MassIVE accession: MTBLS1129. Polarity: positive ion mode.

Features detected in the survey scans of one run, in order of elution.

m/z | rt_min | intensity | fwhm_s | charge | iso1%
400.675 | 2.01 | 5.2e3 | 2 | - | -
300.143 | 2.01 | 4.8e3 | 2 | - | -
414.729 | 2.01 | 4.8e3 | 2 | - | -
389.204 | 2.02 | 1.8e4 | 2 | - | -
198.940 | 2.02 | 1.6e4 | 1 | - | -
141.001 | 2.02 | 1.3e4 | 9 | - | -
318.879 | 2.02 | 1.3e4 | 2 | - | -
188.919 | 2.02 | 1.2e4 | 2 | - | -
88.021 | 2.02 | 9.6e3 | 1 | - | -
416.214 | 2.02 | 9.4e3 | 2 | - | -
100.112 | 2.02 | 9.1e3 | 1 | - | -
77.038 | 2.02 | 7.3e3 | 2 | - | -
403.715 | 2.02 | 7.9e3 | 2 | 2 | 51
272.936 | 2.02 | 5.7e3 | 2 | - | -
126.990 | 2.02 | 5.0e3 | 11 | - | -
357.709 | 2.02 | 4.6e3 | 2 | 2 | 53
218.974 | 2.02 | 4.1e3 | 6 | - | -
394.218 | 2.03 | 1.4e4 | 2 | 2 | 42
329.673 | 2.03 | 6.8e3 | 2 | - | -
517.259 | 2.03 | 6.5e3 | 3 | 1 | 34
752.839 | 2.03 | 3.7e3 | 2 | 2 | 67
326.143 | 2.03 | 3.6e3 | 2 | - | -
470.704 | 2.03 | 3.5e3 | 2 | - | -
334.650 | 2.04 | 1.1e4 | 2 | 2 | 33
630.344 | 2.04 | 9.8e3 | 2 | - | -
315.184 | 2.04 | 6.4e3 | 2 | - | -
544.271 | 2.04 | 4.5e3 | 2 | 1 | 41
431.230 | 2.04 | 4.4e3 | 3 | - | -
413.194 | 2.04 | 4.2e3 | 2 | 2 | 45
291.616 | 2.04 | 4.2e3 | 1 | - | -
353.194 | 2.04 | 3.8e3 | 3 | - | -
201.122 | 2.04 | 4.7e3 | 3 | - | -
297.155 | 2.05 | 8.7e3 | 2 | 2 | 34
118.122 | 2.05 | 5.7e3 | 21 | - | -
259.153 | 2.05 | 3.5e3 | 3 | - | -
472.242 | 2.05 | 1.3e4 | 2 | 1 | 24
438.741 | 2.05 | 6.8e3 | 2 | - | -
255.598 | 2.05 | 4.0e3 | 2 | - | -
324.681 | 2.05 | 3.9e3 | 2 | - | -
257.979 | 2.06 | 5.6e3 | 3 | - | -
411.193 | 2.06 | 4.7e3 | 2 | - | -
446.905 | 2.06 | 1.6e4 | 2 | - | -
335.682 | 2.06 | 8.0e3 | 2 | - | -
257.975 | 2.06 | 5.7e3 | 4 | - | -
319.520 | 2.06 | 4.4e3 | 2 | 3 | 65
335.433 | 2.07 | 1.0e4 | 2 | 2 | 29
330.931 | 2.07 | 9.3e3 | 2 | 2 | 32
358.692 | 2.07 | 7.9e3 | 2 | 2 | 52
331.179 | 2.07 | 6.9e3 | 2 | - | -
295.127 | 2.07 | 5.3e3 | 2 | - | -
447.572 | 2.07 | 5.0e3 | 2 | - | -
310.659 | 2.07 | 3.5e3 | 2 | - | -
352.654 | 2.07 | 3.5e3 | 2 | - | -
272.933 | 2.07 | 5.9e3 | 3 | - | -
169.045 | 2.07 | 4.2e3 | 115 | - | -
299.149 | 2.08 | 3.8e3 | 2 | - | -
586.769 | 2.08 | 5.4e3 | 2 | 2 | 58
575.780 | 2.08 | 4.6e3 | 2 | 2 | 61
427.140 | 2.09 | 1.6e4 | 2 | 1 | 22
405.157 | 2.09 | 4.0e3 | 1 | - | -
302.191 | 2.09 | 4.4e3 | 1 | - | -
172.070 | 2.10 | 6.5e3 | 2 | - | -
438.719 | 2.10 | 5.8e3 | 2 | - | -
403.715 | 2.10 | 5.5e3 | 2 | 2 | 48
387.666 | 2.10 | 4.0e3 | 2 | - | -
233.077 | 2.10 | 9.0e3 | 3 | - | -
220.117 | 2.11 | 1.7e4 | 2 | - | -
195.123 | 2.11 | 1.5e4 | 2 | - | -
217.369 | 2.11 | 7.2e3 | 1 | - | -
448.236 | 2.11 | 4.8e3 | 3 | - | -
117.038 | 2.11 | 4.3e3 | 2 | - | -
242.100 | 2.11 | 4.2e3 | 2 | - | -
562.287 | 2.11 | 4.0e3 | 2 | 2 | 55
255.942 | 2.11 | 1.1e4 | 8 | - | -
418.203 | 2.11 | 5.2e3 | 2 | - | -
218.977 | 2.11 | 4.5e3 | 8 | - | -
588.297 | 2.11 | 3.6e3 | 2 | 1 | 37
313.628 | 2.11 | 3.4e3 | 2 | 2 | 37
393.229 | 2.12 | 4.5e3 | 2 | 2 | 45
449.206 | 2.12 | 4.5e3 | 2 | - | -
343.199 | 2.12 | 4.0e3 | 2 | 3 | 39
348.178 | 2.12 | 3.6e3 | 3 | - | -
367.705 | 2.13 | 4.1e3 | 2 | 2 | 44
377.690 | 2.13 | 3.8e3 | 2 | - | -
367.956 | 2.13 | 3.4e3 | 1 | - | -
301.695 | 2.13 | 5.2e3 | 2 | 2 | 37
252.071 | 2.14 | 8.0e3 | 2 | - | -
327.159 | 2.14 | 6.7e3 | 2 | 2 | 31
300.688 | 2.14 | 6.6e3 | 2 | 2 | 44
271.633 | 2.14 | 5.6e3 | 2 | - | -
442.225 | 2.14 | 5.4e3 | 2 | - | -
406.200 | 2.15 | 2.0e4 | 2 | 2 | 35
257.975 | 2.15 | 5.5e3 | 3 | - | -
250.099 | 2.15 | 4.1e3 | 2 | - | -
488.281 | 2.15 | 3.6e3 | 4 | - | -
247.128 | 2.15 | 1.8e4 | 2 | - | -
407.214 | 2.15 | 1.5e4 | 2 | - | -
360.497 | 2.15 | 1.2e4 | 2 | 3 | 54
461.250 | 2.15 | 1.1e4 | 2 | 1 | 24
450.263 | 2.15 | 8.9e3 | 2 | 2 | 49
425.175 | 2.15 | 6.3e3 | 2 | 2 | 52
272.933 | 2.15 | 5.9e3 | 3 | - | -
401.217 | 2.15 | 5.3e3 | 2 | 3 | 56
465.562 | 2.15 | 4.9e3 | 2 | 3 | 77
345.251 | 2.15 | 4.6e3 | 2 | - | -
540.745 | 2.15 | 3.5e3 | 1 | - | -
344.687 | 2.16 | 1.0e4 | 2 | - | -
201.122 | 2.16 | 6.7e3 | 3 | - | -
378.544 | 2.16 | 5.3e3 | 3 | 3 | 80
692.370 | 2.16 | 4.9e3 | 3 | 1 | 37
775.386 | 2.16 | 4.1e3 | 2 | 1 | 36
336.157 | 2.16 | 3.7e3 | 2 | - | -
129.101 | 2.16 | 3.5e3 | 2 | - | -
263.154 | 2.17 | 1.3e4 | 4 | 2 | 27
416.284 | 2.17 | 7.8e3 | 2 | - | -
279.092 | 2.17 | 7.0e3 | 4 | - | -
365.725 | 2.17 | 4.4e3 | 2 | - | -
291.136 | 2.17 | 3.7e3 | 3 | 2 | 33
271.785 | 2.17 | 3.5e3 | 2 | - | -
232.154 | 2.17 | 1.5e4 | 2 | - | -
333.213 | 2.17 | 1.2e4 | 2 | - | -
533.327 | 2.17 | 1.2e4 | 2 | 1 | 21
506.462 | 2.17 | 9.8e3 | 2 | - | -
506.260 | 2.17 | 7.9e3 | 2 | - | -
632.825 | 2.17 | 6.4e3 | 2 | 2 | 43
218.151 | 2.17 | 6.0e3 | 32 | - | -
632.572 | 2.17 | 4.5e3 | 2 | 2 | 88
173.128 | 2.17 | 4.0e3 | 2 | - | -
506.860 | 2.17 | 3.7e3 | 2 | - | -
422.217 | 2.17 | 3.6e3 | 3 | 3 | 53
543.317 | 2.17 | 3.5e3 | 3 | - | -
267.169 | 2.18 | 2.0e4 | 2 | - | -
584.801 | 2.18 | 8.3e3 | 2 | 2 | 62
506.658 | 2.18 | 6.6e3 | 3 | - | -
329.199 | 2.18 | 6.2e3 | 3 | 2 | 51
257.979 | 2.18 | 5.6e3 | 4 | - | -
402.853 | 2.18 | 4.9e3 | 2 | - | -
129.979 | 2.18 | 3.7e3 | 33 | - | -
349.147 | 2.18 | 8.6e3 | 3 | 2 | 35
236.070 | 2.18 | 6.0e3 | 15 | - | -
239.966 | 2.18 | 5.9e3 | 32 | - | -
557.340 | 2.18 | 5.3e3 | 2 | 1 | 29
243.133 | 2.18 | 4.6e3 | 2 | - | -
218.974 | 2.18 | 4.2e3 | 7 | - | -
375.206 | 2.19 | 5.7e3 | 2 | 3 | 48
489.273 | 2.19 | 3.8e3 | 2 | - | -
284.168 | 2.19 | 1.0e4 | 2 | - | -
502.251 | 2.19 | 7.2e3 | 2 | - | -
345.197 | 2.19 | 6.7e3 | 2 | 2 | 34
355.674 | 2.19 | 6.6e3 | 2 | - | -
611.279 | 2.19 | 3.5e3 | 2 | - | -
207.110 | 2.20 | 1.0e4 | 2 | - | -
112.977 | 2.20 | 1.0e4 | 119 | - | -
384.556 | 2.20 | 9.7e3 | 2 | 3 | 74
201.044 | 2.20 | 7.9e3 | 2 | - | -
389.239 | 2.20 | 5.8e3 | 2 | - | -
516.763 | 2.21 | 5.1e3 | 2 | - | -
543.278 | 2.21 | 6.2e3 | 2 | 1 | 36
236.073 | 2.21 | 5.3e3 | 6 | - | -
200.602 | 2.21 | 4.1e3 | 2 | - | -
302.926 | 2.21 | 3.9e3 | 14 | - | -
433.900 | 2.21 | 3.5e3 | 3 | - | -
403.563 | 2.22 | 1.3e4 | 2 | 3 | 62
482.757 | 2.22 | 7.0e3 | 2 | 2 | 44
120.080 | 2.22 | 6.5e3 | 3 | - | -
419.703 | 2.22 | 5.9e3 | 2 | - | -
335.161 | 2.22 | 4.9e3 | 2 | - | -
566.221 | 2.22 | 4.7e3 | 2 | - | -
302.588 | 2.22 | 3.9e3 | 2 | - | -
477.214 | 2.22 | 3.7e3 | 2 | - | -
402.190 | 2.22 | 2.1e4 | 3 | 2 | 53
233.155 | 2.22 | 1.4e4 | 2 | - | -
446.260 | 2.22 | 1.4e4 | 2 | 1 | 23
593.328 | 2.22 | 1.3e4 | 2 | 1 | 31
345.214 | 2.22 | 6.8e3 | 2 | - | -
261.782 | 2.23 | 1.1e4 | 3 | - | -
392.170 | 2.23 | 9.9e3 | 2 | 2 | 41
213.160 | 2.23 | 7.9e3 | 2 | - | -
376.198 | 2.23 | 5.9e3 | 2 | - | -
745.383 | 2.23 | 4.9e3 | 2 | 1 | 34
388.152 | 2.23 | 4.3e3 | 2 | - | -
262.120 | 2.23 | 4.0e3 | 2 | - | -
488.281 | 2.23 | 3.6e3 | 2 | - | -
617.322 | 2.23 | 3.5e3 | 2 | 1 | 53
630.343 | 2.23 | 2.0e4 | 2 | 1 | 28
256.459 | 2.23 | 1.9e4 | 2 | 3 | 37
356.205 | 2.23 | 1.2e4 | 2 | 2 | 34
430.231 | 2.23 | 6.8e3 | 2 | - | -
403.161 | 2.23 | 5.5e3 | 3 | - | -
395.175 | 2.23 | 4.7e3 | 2 | 2 | 39
185.165 | 2.23 | 3.5e3 | 2 | - | -
485.356 | 2.24 | 1.0e4 | 2 | 1 | 27
394.717 | 2.24 | 7.3e3 | 2 | - | -
600.800 | 2.24 | 6.5e3 | 2 | - | -
455.219 | 2.24 | 6.1e3 | 2 | 2 | 39
631.344 | 2.24 | 5.3e3 | 3 | - | -
600.551 | 2.24 | 4.9e3 | 2 | 2 | 84
530.740 | 2.24 | 4.9e3 | 2 | 2 | 57
410.165 | 2.24 | 5.0e3 | 2 | - | -
621.758 | 2.24 | 4.6e3 | 2 | 2 | 44
